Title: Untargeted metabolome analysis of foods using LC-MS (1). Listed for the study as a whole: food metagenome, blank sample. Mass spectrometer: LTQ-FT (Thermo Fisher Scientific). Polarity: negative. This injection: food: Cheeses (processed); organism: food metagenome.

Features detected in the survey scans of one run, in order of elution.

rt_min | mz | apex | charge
28.41 | 406.162 | 8.5e4 | 1
28.41 | 373.173 | 8.0e4 | -
28.41 | 832.388 | 5.3e4 | 1
28.44 | 799.350 | 2.8e4 | 2
28.48 | 277.119 | 8.1e4 | 1
28.48 | 574.264 | 4.6e4 | 1
28.48 | 519.267 | 4.5e4 | 1
28.52 | 1086.487 | 7.3e4 | 1
28.52 | 537.257 | 2.6e4 | 1
28.55 | 1133.117 | 1.7e5 | 2
28.55 | 1039.070 | 1.5e5 | 2
28.55 | 1012.043 | 7.3e4 | 2
28.55 | 861.521 | 4.2e4 | 1
28.60 | 918.444 | 8.4e4 | 1
28.69 | 539.273 | 2.8e4 | 1
28.72 | 373.173 | 1.1e5 | 1
28.72 | 279.135 | 5.8e4 | 1
28.76 | 806.380 | 1.3e5 | 1
28.76 | 688.316 | 3.6e4 | 1
28.80 | 733.462 | 2.9e4 | 1
28.84 | 373.173 | 1.1e5 | 1
28.84 | 587.305 | 7.0e4 | 1
28.84 | 513.316 | 3.0e4 | 1
28.88 | 763.348 | 3.7e4 | 1
28.92 | 1087.437 | 4.7e4 | 1
28.99 | 702.343 | 1.1e5 | 1
28.99 | 1171.580 | 5.6e4 | 1
28.99 | 1125.574 | 3.3e4 | 1
29.03 | 1229.535 | 3.2e4 | 1
29.07 | 969.492 | 1.1e5 | 1
29.07 | 1215.532 | 9.5e4 | 1
29.07 | 1116.510 | 2.8e4 | 1
29.10 | 607.262 | 8.9e4 | 2
29.10 | 1286.640 | 2.6e4 | 1
29.15 | 914.497 | 6.9e4 | 1
29.15 | 1232.586 | 3.3e4 | 1
29.18 | 1196.611 | 1.1e5 | 1
29.18 | 861.422 | 4.2e4 | 1
29.28 | 541.263 | 1.3e5 | 1
29.28 | 442.231 | 1.2e5 | 1
